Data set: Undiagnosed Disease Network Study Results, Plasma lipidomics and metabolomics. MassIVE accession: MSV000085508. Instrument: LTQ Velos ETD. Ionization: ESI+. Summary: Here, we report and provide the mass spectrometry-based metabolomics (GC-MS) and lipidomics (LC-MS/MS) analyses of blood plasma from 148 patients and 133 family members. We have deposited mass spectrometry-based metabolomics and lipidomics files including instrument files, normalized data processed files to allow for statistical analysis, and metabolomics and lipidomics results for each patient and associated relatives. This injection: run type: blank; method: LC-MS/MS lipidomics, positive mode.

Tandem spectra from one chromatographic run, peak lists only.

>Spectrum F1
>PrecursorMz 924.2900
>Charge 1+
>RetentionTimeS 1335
Peak m/z | intensity
:--- | :---
355.0700 | 1000
357.0681 | 428
356.0708 | 334
281.0506 | 316
285.0089 | 310
341.0178 | 310
359.0283 | 287
299.0608 | 261
149.0452 | 229
266.9995 | 163
361.0282 | 132
225.0442 | 127
343.0143 | 122
223.0635 | 114
286.0103 | 103
287.0084 | 100
282.0505 | 98
301.0611 | 82
376.0485 | 74
612.7457 | 74
342.0182 | 70
465.6601 | 66
566.1896 | 65
430.0978 | 63
340.8633 | 58
420.8718 | 58
285.6881 | 56
136.0820 | 55
$$$$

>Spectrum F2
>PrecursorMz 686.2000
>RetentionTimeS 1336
Peak m/z | intensity
:--- | :---
431.0865 | 1000
357.0680 | 838
343.0157 | 836
341.0178 | 704
355.0700 | 681
221.0844 | 598
361.0266 | 546
359.0291 | 530
429.0884 | 525
342.0181 | 396
356.0710 | 381
430.0893 | 357
149.0448 | 355
225.0437 | 353
360.0295 | 308
239.0951 | 214
223.0802 | 187
281.0511 | 156
222.0851 | 150
299.0615 | 139
476.9992 | 135
207.0316 | 117
283.0509 | 111
147.0650 | 109
491.0502 | 107
402.9820 | 107
227.0399 | 97
285.0082 | 97
$$$$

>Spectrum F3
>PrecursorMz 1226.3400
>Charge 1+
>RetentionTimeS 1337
Peak m/z | intensity
:--- | :---
1207.9242 | 1000
1191.3141 | 747
1209.2411 | 613
1005.1436 | 459
1166.1180 | 423
1003.2192 | 403
669.5103 | 401
1190.5348 | 388
1094.8130 | 362
1054.5010 | 327
1166.9648 | 320
1168.8452 | 318
281.0197 | 305
1189.6649 | 302
1182.7202 | 292
1138.8907 | 281
1103.3751 | 261
$$$$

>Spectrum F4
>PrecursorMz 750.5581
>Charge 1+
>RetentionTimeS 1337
Peak m/z | intensity
:--- | :---
732.6686 | 1000
709.4080 | 586
663.5064 | 402
733.6542 | 361
690.6678 | 276
715.6768 | 207
731.4662 | 201
692.5957 | 180
689.6905 | 177
736.8331 | 168
714.7322 | 152
582.4032 | 132
607.4167 | 99
508.3678 | 96
723.5220 | 95
703.7713 | 93
433.0593 | 88
651.4444 | 87
687.6519 | 83
539.4066 | 80
419.8005 | 73
707.7716 | 67
722.5057 | 66
479.4390 | 62
679.6455 | 62
673.7612 | 59
239.1037 | 59
494.5485 | 58
$$$$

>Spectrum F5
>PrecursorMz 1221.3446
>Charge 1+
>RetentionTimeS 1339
Peak m/z | intensity
:--- | :---
1187.0417 | 1000
327.0228 | 482
958.7140 | 395
324.9600 | 321
1204.8871 | 293
355.1433 | 287
503.1794 | 265
340.9804 | 240
342.1057 | 166
431.0951 | 152
1032.2092 | 151
342.9168 | 135
1149.8792 | 124
879.9614 | 121
283.0305 | 115
970.7543 | 106
371.1127 | 84
1176.9821 | 74
280.9712 | 71
1007.1207 | 67
949.2339 | 40
$$$$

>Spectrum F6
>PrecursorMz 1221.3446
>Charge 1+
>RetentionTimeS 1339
Peak m/z | intensity
:--- | :---
429.0892 | 1000
430.0851 | 661
1185.7482 | 553
355.8772 | 501
815.1900 | 354
1186.4117 | 354
503.3640 | 313
624.4644 | 238
1203.4000 | 237
313.2721 | 181
1067.7482 | 173
355.0374 | 167
371.0233 | 157
1095.9556 | 125
1053.8053 | 116
267.0779 | 93
1147.8317 | 85
1176.0624 | 58
1202.4110 | 57
$$$$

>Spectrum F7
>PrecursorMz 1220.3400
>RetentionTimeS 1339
Peak m/z | intensity
:--- | :---
355.0858 | 1000
1184.8798 | 746
429.1329 | 687
1182.1650 | 676
1173.7423 | 568
739.7355 | 514
503.0780 | 514
1185.8610 | 474
1202.2239 | 431
1210.2244 | 407
1165.6769 | 385
1059.4707 | 362
1217.7998 | 340
1183.5513 | 267
341.0183 | 263
713.4008 | 219
905.0627 | 197
445.0143 | 191
686.1458 | 181
359.0433 | 173
659.5455 | 168
1175.3544 | 160
1164.2177 | 159
281.0001 | 158
309.2879 | 130
385.1962 | 111
1166.8064 | 107
1027.8519 | 95
$$$$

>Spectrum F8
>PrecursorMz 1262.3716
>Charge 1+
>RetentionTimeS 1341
Peak m/z | intensity
:--- | :---
1245.1246 | 1000
936.0656 | 804
1061.8541 | 526
1224.9178 | 507
1094.0820 | 454
1208.9388 | 356
1227.1272 | 290
1178.1342 | 244
563.2693 | 222
1218.4938 | 213
1209.8041 | 181
1143.4471 | 139
1078.6447 | 120
1149.5364 | 117
1067.6471 | 84
1212.5885 | 76
769.7288 | 71
897.7337 | 71
1073.7286 | 49
$$$$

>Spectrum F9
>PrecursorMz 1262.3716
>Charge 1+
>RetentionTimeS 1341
Peak m/z | intensity
:--- | :---
1244.6913 | 1000
1227.1296 | 760
833.5698 | 742
941.8736 | 434
1243.7048 | 411
1065.6074 | 290
689.4549 | 279
1035.1316 | 272
1142.0629 | 255
1226.3987 | 252
930.1961 | 238
1201.6479 | 230
1221.4180 | 227
1070.1807 | 187
1210.7040 | 125
543.4146 | 94
$$$$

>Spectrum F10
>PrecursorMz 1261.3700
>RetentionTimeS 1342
Peak m/z | intensity
:--- | :---
1242.7999 | 1000
769.6870 | 483
1243.6194 | 480
341.0883 | 357
1244.5549 | 332
1225.8560 | 280
489.1019 | 230
1087.9519 | 223
1107.6023 | 210
714.5152 | 155
1183.3777 | 142
355.1786 | 141
1202.0627 | 141
385.3498 | 132
935.6001 | 129
868.8827 | 123
1241.6879 | 120
1031.1001 | 116
1218.5571 | 114
954.8713 | 106
971.9595 | 100
417.3109 | 95
898.7819 | 94
976.6844 | 57
1124.5719 | 51
1126.9142 | 41
824.9917 | 36
$$$$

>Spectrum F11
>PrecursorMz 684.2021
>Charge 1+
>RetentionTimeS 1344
Peak m/z | intensity
:--- | :---
341.0176 | 1000
359.0287 | 805
355.0701 | 724
221.0844 | 485
429.0886 | 436
225.0430 | 314
149.0449 | 310
285.0096 | 190
281.0512 | 187
400.9846 | 171
239.0952 | 163
299.0618 | 132
266.9992 | 92
475.0027 | 88
147.0656 | 86
207.0326 | 82
223.0638 | 68
418.9955 | 54
415.0370 | 41
167.0555 | 41
295.1019 | 33
$$$$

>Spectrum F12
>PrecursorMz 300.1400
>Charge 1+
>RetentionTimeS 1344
Peak m/z | intensity
:--- | :---
283.1708 | 1000
282.1572 | 815
240.0372 | 271
238.0265 | 234
213.0592 | 157
258.8275 | 150
168.0884 | 138
271.9432 | 131
254.1077 | 123
265.0552 | 122
264.0331 | 118
211.7720 | 104
143.0527 | 96
182.9886 | 95
95.0618 | 91
98.0154 | 90
171.1140 | 84
258.0229 | 83
266.1180 | 83
188.1943 | 76
222.2771 | 42
190.1499 | 42
196.0617 | 40
229.0724 | 38
112.9862 | 37
112.0147 | 32
$$$$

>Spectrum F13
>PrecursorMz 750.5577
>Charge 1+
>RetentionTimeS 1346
Peak m/z | intensity
:--- | :---
732.4733 | 1000
663.3932 | 586
690.5050 | 398
731.6682 | 393
715.6309 | 383
733.4685 | 312
709.5203 | 271
689.6709 | 257
582.3264 | 189
714.8499 | 165
675.4011 | 159
692.4218 | 138
614.4471 | 136
662.7786 | 131
581.2382 | 120
713.7016 | 111
687.7246 | 108
723.5085 | 107
708.8849 | 99
444.1691 | 92
497.2164 | 88
651.1937 | 84
696.2601 | 81
658.5685 | 78
638.0745 | 78
538.2724 | 77
705.2596 | 70
734.4781 | 70
$$$$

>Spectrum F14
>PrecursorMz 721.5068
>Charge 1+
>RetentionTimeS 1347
Peak m/z | intensity
:--- | :---
703.4767 | 1000
704.3409 | 958
661.3171 | 898
663.2851 | 491
702.6639 | 389
606.5298 | 384
685.3641 | 384
665.2778 | 232
683.3860 | 180
675.3506 | 177
647.3972 | 175
679.2913 | 159
565.3508 | 147
662.3925 | 137
677.4366 | 134
489.4942 | 133
337.0282 | 132
645.4670 | 131
595.4219 | 127
658.5467 | 123
591.4297 | 116
484.3315 | 110
517.2815 | 105
531.2651 | 93
686.3373 | 90
691.8739 | 89
607.6165 | 89
309.1485 | 88
$$$$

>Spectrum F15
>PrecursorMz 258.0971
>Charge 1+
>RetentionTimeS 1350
Peak m/z | intensity
:--- | :---
241.0651 | 1000
240.1548 | 517
199.0041 | 453
214.2529 | 210
190.0085 | 192
239.2603 | 151
198.2125 | 149
201.2052 | 149
217.9809 | 117
211.1573 | 112
150.1900 | 95
184.0416 | 91
92.1019 | 74
215.2183 | 70
191.0567 | 69
226.2070 | 65
186.1200 | 64
132.9156 | 64
212.0699 | 63
161.1718 | 63
160.1100 | 63
195.0630 | 59
164.1239 | 58
178.9870 | 57
167.0274 | 53
233.2013 | 48
113.0896 | 48
220.2203 | 47
$$$$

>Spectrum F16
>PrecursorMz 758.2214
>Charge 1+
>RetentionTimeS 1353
Peak m/z | intensity
:--- | :---
281.0514 | 1000
299.0620 | 761
341.0180 | 705
149.0450 | 648
415.0373 | 625
359.0290 | 563
221.0846 | 525
355.0704 | 502
225.0431 | 296
429.0889 | 205
239.0953 | 175
344.9767 | 161
147.0658 | 156
285.0098 | 132
326.9662 | 103
167.0556 | 91
475.0036 | 87
207.0326 | 86
266.9992 | 68
400.9850 | 56
223.0639 | 48
503.1072 | 47
295.1031 | 33
324.9862 | 31
$$$$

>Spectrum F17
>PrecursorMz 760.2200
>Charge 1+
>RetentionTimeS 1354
Peak m/z | intensity
:--- | :---
281.0512 | 1000
149.0449 | 992
299.0617 | 765
221.0844 | 589
341.0178 | 543
417.0349 | 512
359.0288 | 493
343.0159 | 477
283.0483 | 475
282.0516 | 431
415.0369 | 423
225.0431 | 407
355.0698 | 404
361.0262 | 355
301.0591 | 344
357.0679 | 316
300.0623 | 308
342.0182 | 303
416.0374 | 281
147.0657 | 253
356.0704 | 213
360.0292 | 213
239.0950 | 208
431.0866 | 159
151.0417 | 157
223.0803 | 157
285.0094 | 147
222.0849 | 146
$$$$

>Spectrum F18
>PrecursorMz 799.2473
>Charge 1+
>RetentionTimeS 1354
Peak m/z | intensity
:--- | :---
739.7297 | 1000
547.3218 | 889
781.7215 | 842
741.3820 | 673
780.9473 | 562
267.2021 | 518
681.2906 | 500
765.6166 | 440
667.3923 | 429
738.5615 | 401
749.4587 | 393
609.2896 | 317
565.3667 | 302
311.0488 | 284
421.5115 | 276
766.5699 | 269
685.5833 | 250
279.1844 | 226
295.1943 | 202
762.3637 | 195
333.3404 | 182
553.6168 | 171
693.4946 | 167
439.1755 | 163
561.0432 | 155
747.5422 | 155
684.6306 | 153
720.6182 | 152
$$$$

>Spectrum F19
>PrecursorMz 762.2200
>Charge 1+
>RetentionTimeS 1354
Peak m/z | intensity
:--- | :---
149.0450 | 1000
283.0485 | 806
281.0514 | 695
301.0593 | 664
343.0158 | 664
361.0264 | 554
417.0352 | 531
299.0618 | 529
282.0518 | 518
221.0846 | 485
357.0680 | 427
151.0417 | 374
300.0624 | 372
223.0807 | 333
341.0182 | 327
225.0434 | 318
342.0181 | 286
418.0346 | 285
419.0326 | 265
360.0296 | 261
344.0166 | 260
147.0659 | 254
284.0487 | 240
359.0318 | 232
362.0264 | 214
150.0439 | 211
222.0849 | 203
363.0240 | 189
$$$$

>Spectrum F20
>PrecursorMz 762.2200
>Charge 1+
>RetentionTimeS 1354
Peak m/z | intensity
:--- | :---
283.0662 | 1000
505.0817 | 947
507.1849 | 835
506.1255 | 801
281.0811 | 761
431.0861 | 672
282.0894 | 614
284.0281 | 391
432.1041 | 355
433.0666 | 353
300.9983 | 312
504.1182 | 297
430.0795 | 264
343.0262 | 264
285.0778 | 258
357.0680 | 193
299.0271 | 185
429.0690 | 153
503.1980 | 147
417.0204 | 141
300.0426 | 135
344.0821 | 111
341.0705 | 106
302.0454 | 105
356.1066 | 99
355.0479 | 89
419.0351 | 85
358.1608 | 83
$$$$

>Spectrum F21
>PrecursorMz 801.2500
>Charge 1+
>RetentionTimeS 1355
Peak m/z | intensity
:--- | :---
783.7333 | 1000
564.3741 | 646
613.6143 | 531
713.6226 | 461
729.6745 | 407
267.1442 | 345
755.7849 | 341
569.3577 | 304
454.2855 | 271
547.3589 | 256
751.6064 | 243
766.0694 | 222
545.3538 | 208
725.6437 | 201
742.8834 | 186
319.1200 | 169
558.0601 | 149
668.2455 | 141
527.5303 | 110
490.3920 | 88
324.8506 | 78
641.8510 | 72
662.9439 | 66
549.4566 | 58
$$$$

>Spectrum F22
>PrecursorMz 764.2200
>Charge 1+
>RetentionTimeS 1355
Peak m/z | intensity
:--- | :---
149.0449 | 1000
283.0482 | 996
151.0416 | 721
301.0591 | 686
343.0154 | 633
284.0483 | 539
223.0808 | 536
419.0323 | 531
344.0162 | 511
345.0130 | 500
361.0267 | 468
285.0456 | 459
303.0561 | 411
221.0846 | 402
418.0363 | 392
363.0248 | 390
282.0517 | 389
281.0512 | 383
417.0339 | 379
362.0261 | 373
302.0599 | 365
300.0624 | 358
359.0644 | 352
357.0683 | 307
227.0401 | 298
299.0626 | 273
222.0851 | 259
225.0433 | 248
$$$$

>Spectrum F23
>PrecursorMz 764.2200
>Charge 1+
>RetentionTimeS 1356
Peak m/z | intensity
:--- | :---
507.0591 | 1000
282.9856 | 887
283.9702 | 525
284.9897 | 478
508.0034 | 411
433.1173 | 387
282.0254 | 351
509.0566 | 349
280.9917 | 312
505.0444 | 302
506.0875 | 300
431.0824 | 293
432.0141 | 286
301.0673 | 220
434.0783 | 199
435.0939 | 177
342.9521 | 152
302.0734 | 143
359.0284 | 136
303.0874 | 135
345.0096 | 123
285.9516 | 122
300.0974 | 113
358.0577 | 104
746.7183 | 98
357.0629 | 93
418.9788 | 89
343.9799 | 84
$$$$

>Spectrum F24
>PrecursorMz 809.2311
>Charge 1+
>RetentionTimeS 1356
Peak m/z | intensity
:--- | :---
790.6442 | 1000
791.7628 | 955
749.4760 | 532
773.6193 | 495
748.5656 | 308
750.4622 | 301
509.2886 | 220
640.2936 | 217
685.4470 | 212
460.4746 | 205
677.7140 | 193
430.1463 | 181
763.2632 | 179
671.9890 | 172
227.2363 | 155
321.9526 | 153
437.4326 | 149
255.1752 | 148
779.3228 | 143
175.1342 | 139
719.8036 | 135
711.4400 | 133
651.3583 | 133
767.8058 | 129
766.3283 | 129
759.8649 | 128
598.2662 | 126
532.5423 | 121
$$$$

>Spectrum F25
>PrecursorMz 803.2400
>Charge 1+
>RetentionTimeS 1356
Peak m/z | intensity
:--- | :---
742.8571 | 1000
551.3046 | 788
743.7942 | 683
785.5182 | 556
539.2415 | 513
589.5851 | 342
712.6901 | 305
550.2879 | 273
566.4338 | 268
750.5167 | 265
749.3143 | 243
431.2792 | 243
617.6282 | 227
765.4930 | 227
784.6625 | 215
415.0263 | 200
739.7797 | 195
656.6296 | 188
670.2867 | 186
349.1233 | 170
605.7675 | 169
714.6561 | 162
573.6248 | 159
266.2370 | 156
673.3558 | 153
586.7196 | 146
758.1981 | 144
468.7625 | 143
$$$$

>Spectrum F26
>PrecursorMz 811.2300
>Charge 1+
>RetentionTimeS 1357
Peak m/z | intensity
:--- | :---
792.7238 | 1000
793.5451 | 685
723.7277 | 453
750.2700 | 340
537.3725 | 315
558.2396 | 286
650.7219 | 248
589.2526 | 231
768.9962 | 216
794.4854 | 178
766.2073 | 155
625.2206 | 154
751.4213 | 145
576.4622 | 144
571.3475 | 144
770.0881 | 143
775.0853 | 141
748.9988 | 133
734.5950 | 130
697.0321 | 119
753.4678 | 109
745.6109 | 100
626.2191 | 96
519.3787 | 95
656.8548 | 91
736.2455 | 90
211.1807 | 84
651.4520 | 83
$$$$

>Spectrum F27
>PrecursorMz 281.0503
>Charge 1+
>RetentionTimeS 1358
Peak m/z | intensity
:--- | :---
266.9208 | 1000
263.1500 | 792
206.9725 | 574
264.9932 | 433
206.1169 | 346
268.8689 | 200
185.1240 | 172
235.1833 | 139
151.0234 | 124
249.3112 | 106
194.0650 | 91
126.9707 | 88
237.1219 | 74
209.1915 | 63
221.1230 | 58
165.9153 | 45
147.1026 | 43
84.0817 | 40
112.9157 | 40
166.9796 | 36
$$$$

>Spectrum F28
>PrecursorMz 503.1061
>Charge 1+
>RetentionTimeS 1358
Peak m/z | intensity
:--- | :---
149.0450 | 1000
281.0515 | 840
299.0620 | 628
415.0372 | 532
344.9768 | 383
147.0658 | 240
326.9664 | 228
221.0846 | 225
341.0180 | 215
359.0291 | 166
167.0557 | 129
239.0955 | 85
$$$$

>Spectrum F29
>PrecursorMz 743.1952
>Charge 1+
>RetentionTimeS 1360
Peak m/z | intensity
:--- | :---
725.6176 | 1000
473.1215 | 514
708.4827 | 474
491.1722 | 372
724.5508 | 367
461.1930 | 333
683.6216 | 186
479.2358 | 158
707.5233 | 146
237.0502 | 146
489.3844 | 142
685.3688 | 135
701.4808 | 123
681.5072 | 113
220.9742 | 109
713.5494 | 104
477.3104 | 89
735.3687 | 87
603.2095 | 82
731.5403 | 70
726.6105 | 67
706.6859 | 66
507.2733 | 64
301.1613 | 64
553.7217 | 63
629.1487 | 62
252.9874 | 61
655.4891 | 61
$$$$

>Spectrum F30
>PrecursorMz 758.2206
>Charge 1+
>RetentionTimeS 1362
Peak m/z | intensity
:--- | :---
281.0514 | 1000
299.0619 | 741
341.0179 | 683
149.0449 | 666
415.0371 | 656
359.0288 | 554
221.0845 | 498
355.0702 | 495
225.0430 | 307
429.0890 | 206
147.0658 | 177
344.9768 | 171
239.0953 | 165
285.0098 | 131
326.9659 | 107
207.0322 | 87
167.0557 | 86
475.0037 | 72
266.9993 | 60
400.9841 | 55
503.1084 | 44
223.0637 | 43
460.9526 | 35
$$$$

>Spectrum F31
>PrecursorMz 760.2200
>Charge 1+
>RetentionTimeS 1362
Peak m/z | intensity
:--- | :---
281.0513 | 1000
149.0449 | 944
299.0617 | 769
221.0844 | 627
343.0160 | 485
341.0179 | 485
283.0489 | 470
417.0344 | 460
359.0288 | 426
361.0262 | 380
301.0591 | 370
282.0515 | 348
355.0713 | 323
225.0436 | 318
415.0370 | 317
300.0619 | 290
357.0676 | 268
342.0183 | 258
147.0656 | 245
360.0293 | 232
416.0382 | 219
239.0952 | 177
344.9772 | 164
285.0099 | 162
356.0716 | 161
431.0860 | 159
151.0417 | 147
223.0803 | 135
$$$$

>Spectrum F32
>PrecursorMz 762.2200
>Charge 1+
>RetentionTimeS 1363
Peak m/z | intensity
:--- | :---
149.0449 | 1000
283.0484 | 818
301.0592 | 720
343.0155 | 670
281.0516 | 632
361.0260 | 625
417.0345 | 615
299.0615 | 562
282.0519 | 534
357.0674 | 515
221.0846 | 470
151.0415 | 385
300.0624 | 360
341.0179 | 344
223.0803 | 325
147.0658 | 318
419.0327 | 299
342.0180 | 293
284.0491 | 273
359.0310 | 267
360.0286 | 262
225.0426 | 253
418.0365 | 251
355.0707 | 246
344.0155 | 243
356.0700 | 234
222.0852 | 231
227.0392 | 229
$$$$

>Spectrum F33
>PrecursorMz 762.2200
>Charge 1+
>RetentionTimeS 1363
Peak m/z | intensity
:--- | :---
283.0320 | 1000
507.1548 | 708
505.1116 | 640
506.1531 | 546
431.0768 | 533
282.0374 | 499
281.0905 | 491
432.1094 | 294
284.0294 | 249
433.1067 | 247
285.0971 | 231
430.1500 | 185
357.0846 | 181
343.0594 | 169
504.1497 | 165
341.0566 | 151
416.9523 | 130
418.9752 | 129
299.0463 | 126
359.1454 | 124
301.0669 | 119
503.3080 | 116
429.1274 | 110
356.1805 | 104
358.1068 | 101
417.8937 | 95
300.2961 | 94
342.3006 | 90
$$$$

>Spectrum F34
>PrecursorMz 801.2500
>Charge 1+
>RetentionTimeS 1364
Peak m/z | intensity
:--- | :---
547.0856 | 1000
631.2014 | 851
783.7275 | 828
765.7499 | 516
766.7621 | 424
567.4882 | 406
466.4234 | 370
548.2740 | 370
403.4020 | 346
327.1776 | 305
549.4417 | 293
743.7335 | 285
741.4995 | 261
765.0730 | 260
253.0438 | 237
754.6697 | 220
365.4501 | 136
767.5812 | 122
626.2143 | 121
772.7761 | 109
529.3656 | 107
686.4200 | 102
407.3356 | 102
298.9488 | 101
764.4565 | 97
591.2012 | 93
647.4370 | 89
605.5270 | 86
$$$$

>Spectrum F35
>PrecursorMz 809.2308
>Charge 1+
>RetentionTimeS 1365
Peak m/z | intensity
:--- | :---
791.5616 | 1000
773.6410 | 853
748.4332 | 815
790.5801 | 789
750.6397 | 396
749.3668 | 349
776.3880 | 260
765.1437 | 241
772.6677 | 234
537.6158 | 199
792.7518 | 195
538.9418 | 185
751.6954 | 184
774.5074 | 172
724.2695 | 172
672.5140 | 170
732.4429 | 166
733.5688 | 156
624.4181 | 151
752.8348 | 126
523.3949 | 123
781.4043 | 123
703.7196 | 121
469.3936 | 102
551.5685 | 100
563.5117 | 98
766.8677 | 95
545.5167 | 93
$$$$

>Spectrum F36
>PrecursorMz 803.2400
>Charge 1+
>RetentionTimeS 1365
Peak m/z | intensity
:--- | :---
785.6703 | 1000
784.6617 | 880
743.4697 | 647
413.2582 | 613
767.4271 | 489
772.7057 | 449
653.5516 | 429
635.4008 | 408
249.2630 | 400
750.4487 | 375
742.4008 | 269
776.6014 | 248
766.5121 | 247
283.2431 | 240
353.1738 | 228
687.5535 | 210
463.3671 | 199
670.3656 | 191
728.6706 | 189
705.7331 | 182
618.5504 | 181
509.4489 | 177
759.4124 | 174
487.2432 | 168
768.5157 | 164
715.4345 | 161
703.8244 | 151
657.2870 | 149
$$$$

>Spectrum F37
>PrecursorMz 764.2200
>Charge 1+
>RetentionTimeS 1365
Peak m/z | intensity
:--- | :---
283.0484 | 1000
149.0449 | 912
301.0591 | 738
151.0415 | 733
343.0155 | 629
223.0806 | 548
361.0263 | 509
419.0330 | 503
345.0125 | 474
282.0522 | 470
302.0594 | 440
284.0495 | 419
344.0159 | 418
285.0462 | 411
418.0356 | 378
363.0238 | 377
357.0684 | 377
221.0845 | 355
281.0506 | 341
227.0394 | 330
359.0645 | 324
299.0623 | 316
303.0561 | 311
300.0619 | 309
362.0267 | 291
358.0676 | 274
417.0362 | 270
342.0187 | 242
$$$$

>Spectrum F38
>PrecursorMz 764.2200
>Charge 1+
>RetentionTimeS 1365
Peak m/z | intensity
:--- | :---
283.0777 | 1000
507.0566 | 927
433.1407 | 678
509.1464 | 597
285.0770 | 538
746.6570 | 443
508.0733 | 431
284.1014 | 421
506.1311 | 403
282.0835 | 403
281.0958 | 372
432.0574 | 350
745.5664 | 294
301.1472 | 285
431.1141 | 274
505.1732 | 256
434.0765 | 253
285.9981 | 199
748.5387 | 178
435.0995 | 178
303.0201 | 174
747.5097 | 172
302.0462 | 152
419.1595 | 148
358.0791 | 143
359.1480 | 141
345.1067 | 127
357.1859 | 125
$$$$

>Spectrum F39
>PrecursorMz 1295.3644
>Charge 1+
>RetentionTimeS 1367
Peak m/z | intensity
:--- | :---
1261.1399 | 1000
355.0396 | 449
505.0335 | 400
341.1003 | 330
1259.9879 | 267
431.0496 | 192
429.0117 | 137
965.3051 | 108
502.2384 | 104
414.9950 | 96
357.1268 | 94
1236.8123 | 93
446.1683 | 90
356.2179 | 86
342.0042 | 82
430.0174 | 68
1043.4440 | 57
326.2293 | 55
445.1351 | 52
1244.4375 | 50
280.7258 | 49
891.2510 | 48
577.2405 | 46
1044.3767 | 46
1144.2762 | 45
949.7117 | 41
370.1404 | 39
1164.3792 | 38
$$$$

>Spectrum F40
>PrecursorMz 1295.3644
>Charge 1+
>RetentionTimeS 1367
Peak m/z | intensity
:--- | :---
1260.2498 | 1000
1259.5255 | 752
355.0260 | 548
429.0871 | 343
1258.4646 | 241
370.9930 | 169
356.1149 | 167
340.9822 | 164
887.8819 | 115
281.1909 | 99
1243.5548 | 94
1244.2740 | 77
416.0388 | 74
430.1163 | 65
502.9186 | 60
325.0130 | 57
577.1628 | 51
651.1865 | 45
341.9779 | 42
1266.1954 | 42
1032.4941 | 40
1118.9386 | 38
371.7412 | 38
1278.1840 | 32
$$$$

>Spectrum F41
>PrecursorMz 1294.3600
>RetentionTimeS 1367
Peak m/z | intensity
:--- | :---
1259.1428 | 1000
429.0614 | 545
1258.1769 | 231
355.0831 | 193
503.0878 | 185
341.0808 | 146
1276.3671 | 141
325.0789 | 123
1041.5557 | 104
281.0510 | 71
519.2325 | 68
445.1265 | 60
1250.2250 | 57
371.1431 | 52
299.9335 | 50
1267.3113 | 48
1157.8855 | 48
415.0950 | 43
576.7296 | 42
1241.7567 | 40
1161.6245 | 38
298.9675 | 32
$$$$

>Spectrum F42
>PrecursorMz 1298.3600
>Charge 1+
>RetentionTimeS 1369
Peak m/z | intensity
:--- | :---
1263.0951 | 1000
356.0035 | 427
891.3320 | 397
1280.1838 | 271
889.1376 | 219
1261.7308 | 208
430.0607 | 141
355.0327 | 136
581.3831 | 111
431.1855 | 86
358.9297 | 81
445.0796 | 79
429.0783 | 78
1216.7998 | 73
399.0981 | 64
504.1754 | 63
357.0709 | 62
328.1872 | 58
1238.8073 | 57
340.9335 | 53
1266.2191 | 48
433.1815 | 42
972.1279 | 37
506.1760 | 35
796.6427 | 34
358.1532 | 33
$$$$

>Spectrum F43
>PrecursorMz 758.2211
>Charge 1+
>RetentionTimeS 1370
Peak m/z | intensity
:--- | :---
281.0514 | 1000
299.0619 | 746
341.0179 | 680
149.0450 | 636
415.0372 | 592
359.0289 | 574
221.0845 | 491
355.0702 | 458
225.0432 | 296
429.0888 | 196
239.0951 | 179
344.9770 | 161
147.0658 | 159
285.0099 | 151
326.9656 | 113
207.0325 | 88
167.0555 | 86
475.0038 | 75
266.9992 | 66
503.1079 | 45
400.9843 | 42
223.0636 | 41
295.1024 | 37
$$$$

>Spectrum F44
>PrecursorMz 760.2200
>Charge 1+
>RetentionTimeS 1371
Peak m/z | intensity
:--- | :---
149.0449 | 1000
281.0513 | 925
299.0617 | 692
221.0843 | 548
341.0176 | 506
283.0486 | 465
417.0348 | 434
343.0159 | 415
359.0293 | 403
361.0262 | 373
225.0434 | 320
301.0593 | 318
282.0523 | 315
355.0705 | 312
415.0367 | 312
357.0666 | 292
300.0624 | 290
342.0181 | 270
416.0361 | 238
239.0956 | 226
147.0654 | 220
356.0711 | 188
431.0882 | 173
360.0291 | 171
167.0556 | 147
344.9781 | 132
223.0811 | 127
429.0902 | 107
$$$$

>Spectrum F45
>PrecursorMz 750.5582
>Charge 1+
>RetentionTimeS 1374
Peak m/z | intensity
:--- | :---
732.5109 | 1000
663.4902 | 337
690.4222 | 296
733.5914 | 284
709.4205 | 276
731.6915 | 247
715.6257 | 242
714.5667 | 172
691.5330 | 91
723.4227 | 79
494.2328 | 71
673.4066 | 65
692.5525 | 59
620.2609 | 58
582.3549 | 57
501.2161 | 53
562.4080 | 47
687.4928 | 45
581.2991 | 45
575.4620 | 44
497.2858 | 44
459.8613 | 44
730.7278 | 43
644.2543 | 42
741.6158 | 42
554.2068 | 40
597.4685 | 40
606.6629 | 40
$$$$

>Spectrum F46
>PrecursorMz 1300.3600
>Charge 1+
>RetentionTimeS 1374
Peak m/z | intensity
:--- | :---
382.6566 | 1000
1154.1466 | 914
934.0947 | 881
199.0306 | 879
978.9976 | 858
1281.8850 | 854
1147.1570 | 839
378.4204 | 798
216.0778 | 792
169.8617 | 784
114.0695 | 782
269.1188 | 778
355.6519 | 743
660.2781 | 743
181.9941 | 719
577.1848 | 712
$$$$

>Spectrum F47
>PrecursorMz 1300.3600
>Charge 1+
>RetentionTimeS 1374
Peak m/z | intensity
:--- | :---
1265.1101 | 1000
1146.5874 | 400
1225.0841 | 400
1254.9673 | 350
1270.0436 | 350
1292.0557 | 330
1282.1222 | 280
1005.3011 | 275
376.2150 | 257
878.8783 | 223
1156.2218 | 194
1236.1521 | 183
1025.8866 | 179
1267.9117 | 178
1128.5472 | 155
350.2382 | 149
1170.6692 | 133
1151.7981 | 132
747.5378 | 118
1263.0209 | 116
$$$$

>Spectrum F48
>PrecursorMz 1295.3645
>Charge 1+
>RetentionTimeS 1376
Peak m/z | intensity
:--- | :---
1261.1556 | 1000
415.0963 | 504
1125.5846 | 430
505.2658 | 418
1044.8333 | 378
372.1468 | 356
342.0000 | 338
1236.9569 | 322
1110.6644 | 302
1152.1793 | 269
1045.7026 | 269
503.0246 | 234
343.1398 | 220
1244.2416 | 218
1258.2943 | 198
369.1689 | 190
1245.2817 | 172
355.0876 | 163
429.2099 | 162
1195.8894 | 159
469.4209 | 155
1100.0448 | 137
798.9034 | 134
1073.9677 | 130
446.1142 | 124
429.9753 | 117
1259.9041 | 110
1254.7098 | 108
$$$$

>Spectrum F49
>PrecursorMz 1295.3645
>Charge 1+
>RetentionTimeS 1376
Peak m/z | intensity
:--- | :---
1260.1686 | 1000
355.0649 | 369
1234.8691 | 201
1256.4557 | 186
1205.9495 | 174
356.0530 | 163
340.9156 | 151
944.7767 | 131
855.6294 | 126
1126.2152 | 120
445.0388 | 117
1114.0566 | 115
326.0026 | 110
504.1779 | 109
1043.2867 | 87
1161.9222 | 73
370.9346 | 67
972.7869 | 55
1099.8441 | 50
1109.7260 | 49
791.7242 | 48
1277.6707 | 47
297.0483 | 46
576.8994 | 41
1186.1818 | 40
1043.9481 | 40
1129.4701 | 39
415.9755 | 38
$$$$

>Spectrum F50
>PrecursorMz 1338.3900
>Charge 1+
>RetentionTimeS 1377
Peak m/z | intensity
:--- | :---
1298.0604 | 1000
960.8703 | 620
1320.2058 | 575
1303.3966 | 572
1291.2621 | 498
959.7955 | 485
1258.7438 | 481
1134.6212 | 424
1302.0548 | 385
1084.5647 | 361
1277.5620 | 355
1253.2881 | 327
1220.1439 | 304
895.5466 | 295
1300.7196 | 266
995.9489 | 265
1217.3857 | 260
1279.7095 | 254
1003.4831 | 244
401.0459 | 239
1321.0322 | 203
1294.2814 | 159
1221.4790 | 144
1293.2157 | 97
$$$$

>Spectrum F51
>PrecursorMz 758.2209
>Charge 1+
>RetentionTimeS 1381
Peak m/z | intensity
:--- | :---
281.0514 | 1000
299.0619 | 771
341.0179 | 732
149.0449 | 656
415.0372 | 609
359.0289 | 592
355.0702 | 532
221.0845 | 521
225.0431 | 313
429.0888 | 206
239.0952 | 169
344.9765 | 166
147.0657 | 155
285.0099 | 122
326.9661 | 120
167.0556 | 98
207.0322 | 94
475.0027 | 76
266.9990 | 64
223.0640 | 44
400.9860 | 43
503.1071 | 40
$$$$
